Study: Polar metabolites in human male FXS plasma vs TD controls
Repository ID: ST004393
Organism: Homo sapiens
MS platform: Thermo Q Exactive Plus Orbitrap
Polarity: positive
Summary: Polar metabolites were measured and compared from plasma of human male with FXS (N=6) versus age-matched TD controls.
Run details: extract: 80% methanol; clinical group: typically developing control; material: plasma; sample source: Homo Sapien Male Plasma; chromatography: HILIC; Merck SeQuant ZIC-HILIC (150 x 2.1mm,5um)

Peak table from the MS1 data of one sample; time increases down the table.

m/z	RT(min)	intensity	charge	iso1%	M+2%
219.109	13.06	2.8e5	-	-	-
959.270	13.06	1.9e5	-	-	-
780.213	13.06	8.4e4	-	-	-
118.091	13.06	6.8e4	-	-	-
238.114	13.06	5.9e4	-	-	-
144.102	13.06	5.7e4	-	-	-
183.113	13.06	5.4e4	-	-	-
119.085	13.08	8.2e4	-	-	-
909.152	13.08	7.7e4	-	-	-
180.136	13.08	7.5e4	-	-	-
175.129	13.08	7.3e4	-	-	-
254.092	13.08	6.7e4	-	-	-
179.154	13.08	6.4e4	-	-	-
130.097	13.11	4.7e5	-	-	-
177.123	13.11	1.1e5	-	-	-
959.491	13.11	8.2e4	-	-	-
247.106	13.11	8.0e4	-	-	-
131.129	13.13	7.0e4	-	-	-
147.076	13.13	6.6e4	-	-	-
162.112	13.13	5.6e4	-	-	-
230.140	13.13	5.3e4	-	-	-
122.006	13.16	5.3e4	-	-	-
116.127	13.16	4.6e4	-	-	-
966.383	13.18	1.2e5	-	-	-
88.074	13.20	7.2e4	-	-	-
75.056	13.20	5.6e4	-	-	-
165.102	13.20	5.4e4	-	-	-
195.134	13.20	4.2e4	-	-	-
230.150	13.23	4.5e4	-	-	-
178.035	13.23	4.1e4	-	-	-
94.065	13.25	5.3e4	-	-	-
105.045	13.25	4.6e4	-	-	-
121.076	13.25	3.8e4	-	-	-
168.138	13.25	3.5e4	-	-	-
114.078	13.28	4.8e4	-	-	-
167.118	13.28	3.5e4	-	-	-
194.093	13.30	4.3e4	-	-	-
136.076	13.30	4.2e4	-	-	-
215.157	13.30	3.9e4	-	-	-
128.107	13.30	3.5e4	-	-	-
239.149	13.33	5.5e4	-	-	-
89.060	13.33	5.0e4	-	-	-
127.087	13.35	5.7e5	-	-	-
126.103	13.35	3.0e5	-	-	-
229.166	13.35	6.4e4	-	-	-
124.041	13.37	1.6e5	-	-	-
101.060	13.37	4.6e4	-	-	-
173.092	13.37	4.0e4	-	-	-
220.133	13.37	4.0e4	-	-	-
194.129	13.37	3.7e4	-	-	-
270.109	13.40	4.2e4	-	-	-
316.190	13.42	5.8e4	-	-	-
126.066	13.42	3.9e4	-	-	-
203.006	13.45	7.8e4	-	-	-
120.081	13.45	4.9e4	-	-	-
182.023	13.45	4.5e4	-	-	-
112.112	13.45	3.5e4	-	-	-
222.116	13.47	9.1e4	-	-	-
278.903	13.47	5.0e4	-	-	-
169.133	13.47	4.4e4	-	-	-
198.124	13.47	4.0e4	-	-	-
105.074	13.47	3.8e4	-	-	-
173.128	13.49	5.9e4	-	-	-
123.092	13.49	5.3e4	-	-	-
136.076	13.49	4.6e4	-	-	-
156.102	13.49	4.4e4	-	-	-
202.107	13.49	3.5e4	-	-	-
966.552	13.52	7.1e4	-	-	-
214.099	13.52	3.4e4	-	-	-
126.103	13.54	2.9e5	-	-	-
180.044	13.54	4.7e4	-	-	-
105.045	13.54	4.1e4	-	-	-
190.138	13.57	6.0e4	-	-	-
278.995	13.57	4.6e4	-	-	-
122.096	13.57	4.1e4	-	-	-
152.057	13.57	3.5e4	-	-	-
119.086	13.59	8.2e4	-	-	-
137.984	13.59	5.9e4	-	-	-
120.091	13.59	4.3e4	-	-	-
157.028	13.59	4.1e4	-	-	-
144.102	13.59	3.8e4	-	-	-
915.733	13.62	7.8e4	-	-	-
358.218	13.62	4.9e4	-	-	-
118.083	13.62	4.4e4	-	-	-
128.107	13.62	3.4e4	-	-	-
156.042	13.64	9.9e4	-	-	-
119.085	13.66	8.2e4	-	-	-
127.039	13.66	5.6e4	-	-	-
105.106	13.66	5.5e4	-	-	-
166.064	13.66	5.1e4	-	-	-
100.051	13.66	4.2e4	-	-	-
259.190	13.69	6.7e4	-	-	-
313.175	13.69	3.2e4	-	-	-
250.176	13.71	5.8e4	-	-	-
72.045	13.71	5.4e4	-	-	-
211.108	13.71	4.4e4	-	-	-
317.934	13.71	4.0e4	-	-	-
233.967	13.71	3.8e4	-	-	-
378.900	13.71	3.7e4	-	-	-
162.112	13.74	7.4e4	-	-	-
